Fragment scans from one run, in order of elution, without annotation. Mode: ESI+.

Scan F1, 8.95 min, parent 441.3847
- LARGE (>50%): 441.385
- SMALL (<10%): 109.105 / 119.089 / 123.120 / 135.120 / 137.139 / 147.121 / 149.101 / 161.137 / 175.156 / 189.172 / 191.185 / 233.200 / 235.174 / 287.245 / 288.248 / 423.370 / 424.384

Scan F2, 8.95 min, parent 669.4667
- LARGE (>50%): 669.466
- SMALL (<10%): 233.085 / 325.200 / 365.145 / 366.156 / 459.338 / 505.350 / 563.381 / 619.426 / 633.436 / 633.941 / 666.485 / 666.770 / 667.100 / 667.469 / 667.763 / 667.899

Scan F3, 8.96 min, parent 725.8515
- LARGE (>50%): 725.852
- SMALL (<10%): 215.149 / 337.116 / 438.304 / 447.308 / 467.323 / 563.386 / 621.443 / 692.487 / 706.166 / 706.842 / 722.489 / 723.478

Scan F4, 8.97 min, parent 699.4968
- LARGE (>50%): 699.497
- SMALL (<10%): 117.093 / 175.137 / 389.260 / 447.304 / 505.349 / 696.480 / 697.477 / 697.975

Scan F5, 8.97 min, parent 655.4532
- LARGE (>50%): 655.451
- MEDIUM (10-50%): 337.116 / 338.119
- SMALL (<10%): 87.048 / 311.300 / 339.122 / 365.147 / 632.453 / 632.945 / 633.453 / 637.410 / 652.095 / 652.427 / 652.761 / 652.950 / 653.094 / 653.456 / 653.953

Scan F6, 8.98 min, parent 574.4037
- LARGE (>50%): 574.403
- MEDIUM (10-50%): 261.119 / 337.114 / 365.147 / 571.438
- SMALL (<10%): 322.875 / 338.119 / 366.148 / 422.825 / 553.378 / 572.435

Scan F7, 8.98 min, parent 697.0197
- LARGE (>50%): 117.094 / 175.139 / 389.264 / 447.308 / 505.345 / 563.391 / 621.435 / 679.476
- MEDIUM (10-50%): 157.107 / 186.129 / 226.958 / 313.208 / 337.116 / 349.193 / 564.397 / 693.458 / 694.484 / 695.492

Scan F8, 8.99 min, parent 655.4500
- LARGE (>50%): 655.451
- MEDIUM (10-50%): 337.115 / 338.118
- SMALL (<10%): 87.047 / 305.163 / 311.306 / 337.061 / 339.117 / 632.447 / 632.949 / 633.450 / 652.092 / 652.430 / 652.752 / 652.945 / 653.090 / 653.454 / 653.949

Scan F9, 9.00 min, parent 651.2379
- LARGE (>50%): 337.114
- MEDIUM (10-50%): 338.118
- SMALL (<10%): 339.121 / 632.443 / 649.456

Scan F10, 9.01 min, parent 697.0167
- LARGE (>50%): 117.095 / 175.138 / 389.264 / 447.309 / 505.349 / 563.396 / 621.438 / 679.479 / 693.479 / 695.490
- MEDIUM (10-50%): 186.129 / 233.175 / 331.216 / 337.117 / 371.245 / 390.266 / 448.313 / 694.472

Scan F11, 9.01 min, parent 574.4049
- LARGE (>50%): 574.405
- MEDIUM (10-50%): 261.118 / 337.113 / 365.146 / 571.434
- SMALL (<10%): 262.123 / 338.120 / 366.158 / 460.824 / 572.432

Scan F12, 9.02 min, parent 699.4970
- LARGE (>50%): 699.496
- SMALL (<10%): 389.263 / 447.306 / 505.349 / 563.393

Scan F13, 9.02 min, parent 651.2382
- LARGE (>50%): 337.114
- MEDIUM (10-50%): 338.118
- SMALL (<10%): 339.119 / 632.442

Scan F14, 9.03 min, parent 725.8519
- LARGE (>50%): 725.852
- SMALL (<10%): 389.263 / 438.300 / 438.802 / 447.308 / 467.325 / 467.827 / 496.346 / 563.392 / 568.377 / 655.444 / 699.494 / 700.008 / 706.167 / 706.512 / 706.839 / 722.493 / 723.515

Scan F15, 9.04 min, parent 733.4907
- LARGE (>50%): 699.496 / 699.998
- MEDIUM (10-50%): 700.501
- SMALL (<10%): 175.138 / 337.116 / 421.246 / 698.492 / 698.994 / 699.414 / 699.887 / 700.998 / 701.491 / 702.980 / 707.983 / 730.494 / 730.535 / 731.553 / 731.977

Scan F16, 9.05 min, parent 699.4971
- LARGE (>50%): 699.497
- SMALL (<10%): 117.094 / 389.262 / 447.308 / 505.351 / 563.391 / 621.435

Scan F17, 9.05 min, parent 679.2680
- LARGE (>50%): 365.146
- MEDIUM (10-50%): 337.115 / 338.118 / 366.150 / 677.465
- SMALL (<10%): 676.463

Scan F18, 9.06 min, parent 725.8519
- LARGE (>50%): 725.853
- SMALL (<10%): 337.116 / 365.147 / 380.255 / 389.255 / 409.276 / 409.788 / 496.852 / 525.361 / 679.490 / 699.487 / 699.994 / 706.507 / 722.489 / 722.999 / 723.429 / 723.512 / 724.015

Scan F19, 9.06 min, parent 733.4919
- LARGE (>50%): 699.495 / 699.998
- MEDIUM (10-50%): 698.492 / 698.987 / 700.502 / 701.001
- SMALL (<10%): 117.092 / 679.476 / 701.498 / 702.469 / 702.977 / 707.488 / 730.177 / 730.526 / 730.611 / 731.486 / 731.544 / 731.984

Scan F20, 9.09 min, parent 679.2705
- LARGE (>50%): 365.147
- MEDIUM (10-50%): 337.114 / 338.119 / 366.150 / 677.466
- SMALL (<10%): 367.153 / 632.449

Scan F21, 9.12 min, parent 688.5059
- LARGE (>50%): 684.974 / 685.476
- MEDIUM (10-50%): 115.079 / 685.974 / 686.480
- SMALL (<10%): 117.092 / 337.122 / 387.242 / 389.265 / 445.290 / 447.301 / 563.397 / 621.422 / 658.442 / 661.969 / 684.466 / 686.114 / 686.974

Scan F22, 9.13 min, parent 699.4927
- LARGE (>50%): 699.495
- SMALL (<10%): 97.068 / 115.079 / 226.956 / 337.118 / 365.150 / 387.246 / 447.302 / 563.391 / 621.439 / 648.455 / 696.473 / 696.974 / 697.482 / 697.983

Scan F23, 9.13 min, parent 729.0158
- LARGE (>50%): 725.514 / 725.850 / 726.186 / 729.018
- MEDIUM (10-50%): 726.521
- SMALL (<10%): 698.494 / 698.987 / 724.995 / 725.989 / 726.080 / 726.856 / 727.188 / 727.467 / 727.512

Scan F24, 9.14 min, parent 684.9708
- LARGE (>50%): 684.972
- MEDIUM (10-50%): 681.459
- SMALL (<10%): 87.047 / 115.079 / 337.114 / 338.116 / 365.148 / 366.148 / 369.234 / 661.468 / 661.971 / 662.469 / 680.463 / 680.968 / 681.961 / 682.468 / 682.966 / 683.431

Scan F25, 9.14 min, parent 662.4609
- LARGE (>50%): 662.457
- MEDIUM (10-50%): 658.945 / 659.450 / 659.521 / 659.946 / 660.459 / 660.528
- SMALL (<10%): 337.110 / 365.142 / 500.811 / 550.801 / 599.444 / 626.940 / 658.447 / 660.421 / 660.959

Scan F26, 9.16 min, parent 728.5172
- LARGE (>50%): 728.517
- MEDIUM (10-50%): 725.515 / 725.851 / 726.185 / 726.519
- SMALL (<10%): 117.093 / 331.217 / 389.262 / 563.391 / 621.441 / 724.487 / 724.987 / 725.679 / 725.990 / 726.852 / 727.002

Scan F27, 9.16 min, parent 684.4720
- LARGE (>50%): 684.473
- MEDIUM (10-50%): 680.962 / 681.463
- SMALL (<10%): 87.046 / 115.078 / 200.130 / 313.211 / 337.114 / 338.111 / 339.118 / 365.144 / 366.148 / 367.153 / 661.471 / 661.968 / 662.465 / 681.966 / 682.467

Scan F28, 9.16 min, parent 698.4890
- LARGE (>50%): 698.486
- SMALL (<10%): 115.079 / 226.956 / 337.112 / 355.300 / 380.261 / 387.248 / 648.442 / 662.445 / 695.460 / 695.554 / 696.472 / 696.548 / 696.946 / 696.980

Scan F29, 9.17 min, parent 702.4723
- LARGE (>50%): 699.495 / 699.998 / 702.472
- MEDIUM (10-50%): 365.146 / 698.988 / 700.499
- SMALL (<10%): 87.047 / 158.970 / 226.958 / 337.121 / 362.935 / 389.260 / 417.260 / 698.485 / 698.891 / 699.866 / 700.129 / 700.359

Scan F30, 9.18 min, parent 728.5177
- LARGE (>50%): 728.518
- MEDIUM (10-50%): 725.517 / 725.853 / 726.185
- SMALL (<10%): 117.094 / 389.262 / 447.306 / 563.391 / 679.479 / 724.987 / 725.988 / 726.520 / 726.856

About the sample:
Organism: Homo sapiens
MS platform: impact
Study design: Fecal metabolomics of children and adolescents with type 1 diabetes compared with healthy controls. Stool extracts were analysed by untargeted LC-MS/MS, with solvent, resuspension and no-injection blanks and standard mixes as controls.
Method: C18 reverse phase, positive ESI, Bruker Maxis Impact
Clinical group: type 1 diabetes
Extract: methanol-water (1:1)
Material: feces
Title: SEED Grants - - Fecal
